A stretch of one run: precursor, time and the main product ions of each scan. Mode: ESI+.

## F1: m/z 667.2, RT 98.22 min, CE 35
269.8 [249]
311.2 [542]
475.4 [231]
536.2 [217]
553.5 [262]
578.3 [218]
585.7 [292]
606.6 [257]
609.4 [509]
610.3 [1000]
625.4 [704]
635.2 [290]
648.4 [967]
649.4 [390]

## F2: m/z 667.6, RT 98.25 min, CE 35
311.5 [151]
341.0 [176]
358.7 [138]
428.9 [1000]
435.4 [159]
507.1 [139]
509.0 [285]
547.2 [168]
549.4 [153]
555.7 [187]
593.4 [159]
626.5 [154]
649.4 [808]
650.5 [366]

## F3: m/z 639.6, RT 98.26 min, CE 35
205.1 [126]
331.3 [139]
333.3 [103]
371.3 [259]
373.4 [109]
387.2 [258]
389.2 [1000]
406.1 [108]
407.0 [473]
417.3 [95]
464.4 [121]
604.4 [99]
611.4 [237]
621.5 [802]

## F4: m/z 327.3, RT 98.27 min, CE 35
95.0 [28]
129.0 [45]
129.9 [20]
199.1 [18]
213.2 [33]
214.2 [27]
228.1 [29]
249.2 [17]
250.2 [78]
268.2 [31]
282.2 [118]
286.2 [67]
292.2 [53]
310.2 [1000]

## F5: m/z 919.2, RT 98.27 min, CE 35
287.1 [1000]
501.5 [12]
667.8 [12]
877.1 [19]

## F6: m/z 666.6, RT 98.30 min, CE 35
380.1 [250]
471.4 [227]
522.5 [180]
535.8 [234]
542.7 [234]
554.3 [364]
577.3 [271]
604.4 [322]
609.6 [333]
610.4 [293]
630.7 [276]
635.2 [245]
648.5 [1000]
649.2 [419]

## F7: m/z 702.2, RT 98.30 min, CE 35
267.0 [314]
281.2 [259]
341.2 [341]
355.1 [332]
429.0 [830]
445.1 [372]
493.5 [189]
613.7 [230]
666.5 [445]
671.3 [200]
678.5 [201]
683.4 [493]
684.6 [462]
685.3 [1000]

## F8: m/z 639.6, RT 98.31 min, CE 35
211.5 [72]
218.9 [85]
333.4 [157]
359.4 [81]
369.3 [115]
371.3 [181]
387.2 [330]
389.3 [736]
406.8 [717]
551.5 [136]
603.5 [82]
607.5 [87]
611.4 [207]
621.5 [1000]

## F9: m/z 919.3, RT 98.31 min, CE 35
287.0 [1000]
523.4 [14]
565.2 [18]
581.4 [20]
667.5 [15]
754.1 [12]
788.7 [14]
869.4 [14]
905.4 [20]

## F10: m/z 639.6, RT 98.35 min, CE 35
188.7 [55]
219.1 [56]
335.4 [67]
369.4 [178]
371.2 [232]
387.1 [120]
389.3 [819]
393.6 [63]
395.5 [72]
407.1 [267]
411.3 [56]
602.8 [63]
611.5 [99]
621.4 [1000]

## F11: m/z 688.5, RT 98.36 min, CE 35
221.1 [21]
257.0 [26]
264.7 [18]
301.0 [62]
431.0 [23]
441.1 [24]
495.2 [22]
503.2 [57]
583.2 [18]
619.7 [19]
627.4 [42]
639.1 [25]
669.6 [20]
671.3 [1000]

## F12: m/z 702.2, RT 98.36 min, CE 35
264.9 [170]
281.0 [390]
340.8 [449]
355.0 [392]
365.4 [203]
371.1 [410]
429.0 [1000]
444.9 [645]
519.2 [185]
665.6 [187]
666.6 [510]
683.2 [217]
684.5 [678]
685.4 [821]

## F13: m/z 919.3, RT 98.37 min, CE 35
287.0 [1000]
371.3 [14]
417.6 [17]
509.6 [23]
581.1 [17]
625.2 [11]
667.7 [17]
747.0 [15]
819.6 [11]
832.7 [15]
874.4 [15]

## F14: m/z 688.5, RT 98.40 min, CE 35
213.0 [33]
221.0 [37]
257.0 [37]
301.0 [65]
353.2 [68]
431.2 [41]
441.2 [20]
477.0 [18]
503.3 [61]
583.5 [32]
627.2 [39]
653.2 [26]
670.2 [38]
671.3 [1000]

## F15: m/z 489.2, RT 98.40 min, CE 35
157.1 [130]
203.1 [128]
209.0 [177]
214.9 [144]
229.1 [501]
247.1 [471]
263.1 [233]
283.1 [169]
293.1 [949]
367.1 [145]
369.1 [716]
383.0 [900]
401.1 [432]
471.2 [1000]

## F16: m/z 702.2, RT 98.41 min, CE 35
223.1 [303]
267.2 [230]
325.3 [191]
341.0 [450]
355.1 [198]
371.1 [265]
428.9 [1000]
444.9 [707]
643.3 [185]
666.2 [188]
667.0 [217]
683.3 [746]
684.1 [398]
685.4 [789]

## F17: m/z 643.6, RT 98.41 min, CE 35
335.5 [929]
336.5 [1000]
337.4 [304]
345.3 [116]
353.2 [123]
411.0 [152]
451.6 [112]
459.2 [160]
548.1 [126]
553.3 [126]
557.1 [118]
600.4 [193]
626.5 [764]
627.5 [517]

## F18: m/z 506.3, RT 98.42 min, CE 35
217.1 [283]
256.4 [341]
277.1 [327]
284.5 [277]
296.2 [687]
357.7 [332]
385.6 [350]
447.7 [325]
448.5 [290]
457.3 [242]
487.7 [1000]
488.5 [842]
489.4 [614]
506.6 [787]

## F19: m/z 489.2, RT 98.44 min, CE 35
181.2 [99]
207.1 [228]
209.1 [239]
229.0 [411]
231.1 [116]
233.0 [113]
247.1 [231]
265.1 [251]
293.1 [447]
369.1 [516]
383.2 [1000]
401.1 [110]
431.1 [92]
471.2 [711]

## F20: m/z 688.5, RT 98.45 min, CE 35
257.0 [22]
265.0 [32]
301.0 [117]
309.1 [27]
353.2 [29]
415.2 [21]
431.2 [32]
433.0 [26]
441.1 [64]
503.3 [97]
627.3 [49]
643.5 [18]
669.7 [24]
671.3 [1000]

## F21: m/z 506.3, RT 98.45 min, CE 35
240.7 [222]
254.0 [189]
296.4 [471]
307.2 [173]
311.7 [279]
386.3 [178]
443.4 [353]
446.4 [208]
456.6 [212]
457.3 [169]
474.8 [221]
476.3 [189]
487.8 [943]
488.6 [1000]

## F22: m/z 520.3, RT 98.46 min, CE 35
249.2 [34]
268.3 [19]
269.3 [21]
270.4 [35]
293.2 [22]
296.3 [77]
297.6 [21]
369.2 [59]
383.3 [26]
457.3 [21]
489.0 [1000]
489.7 [20]
501.5 [27]
502.6 [49]

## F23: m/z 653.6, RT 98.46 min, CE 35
187.0 [63]
201.1 [84]
219.0 [68]
233.0 [85]
333.4 [70]
383.2 [303]
387.3 [75]
389.4 [94]
401.1 [111]
406.8 [65]
443.4 [77]
471.4 [67]
608.0 [75]
635.5 [1000]

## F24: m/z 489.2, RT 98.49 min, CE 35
184.9 [71]
197.0 [72]
207.0 [348]
209.0 [86]
229.1 [349]
247.1 [169]
262.9 [92]
265.1 [167]
293.2 [501]
369.2 [501]
383.1 [1000]
440.9 [59]
471.6 [191]
472.4 [60]

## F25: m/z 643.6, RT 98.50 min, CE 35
308.5 [64]
324.4 [25]
335.4 [1000]
336.5 [241]
371.0 [36]
375.3 [27]
451.3 [33]
512.2 [24]
525.4 [31]
569.5 [54]
585.6 [35]
607.2 [38]
625.4 [152]
643.9 [35]

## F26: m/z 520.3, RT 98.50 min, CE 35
193.4 [13]
268.5 [24]
269.3 [28]
270.4 [46]
293.0 [36]
294.0 [12]
296.5 [51]
369.1 [99]
383.2 [51]
462.5 [39]
484.5 [31]
489.0 [1000]
502.5 [75]
503.3 [43]

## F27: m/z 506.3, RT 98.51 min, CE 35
169.0 [264]
243.3 [243]
256.5 [1000]
261.7 [287]
296.0 [527]
339.1 [286]
376.3 [302]
412.3 [323]
420.5 [354]
447.5 [469]
469.6 [360]
487.6 [736]
488.7 [882]
506.6 [524]

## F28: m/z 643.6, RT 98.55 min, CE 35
234.3 [36]
308.3 [51]
335.4 [1000]
336.5 [406]
338.0 [31]
391.2 [40]
405.4 [31]
411.4 [38]
542.6 [30]
569.1 [39]
583.3 [32]
597.7 [51]
607.9 [60]
625.3 [168]

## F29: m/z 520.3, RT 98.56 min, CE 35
209.2 [40]
270.4 [42]
293.2 [48]
296.3 [48]
368.9 [140]
383.2 [38]
430.9 [20]
460.0 [30]
471.2 [24]
474.2 [21]
476.5 [22]
489.2 [1000]
502.2 [98]
503.1 [26]

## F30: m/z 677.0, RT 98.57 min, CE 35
253.2 [275]
318.3 [250]
397.4 [289]
465.7 [254]
496.9 [239]
571.6 [520]
619.3 [596]
622.6 [339]
635.3 [297]
640.5 [651]
645.4 [631]
658.5 [1000]
659.6 [370]
676.6 [330]

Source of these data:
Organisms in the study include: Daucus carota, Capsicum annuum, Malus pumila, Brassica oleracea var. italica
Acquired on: LTQ-FT (Thermo Fisher Scientific)
Sample: organism: Daucus carota; tissue: root; isolate: KDRI2022_SE62_KP004
Data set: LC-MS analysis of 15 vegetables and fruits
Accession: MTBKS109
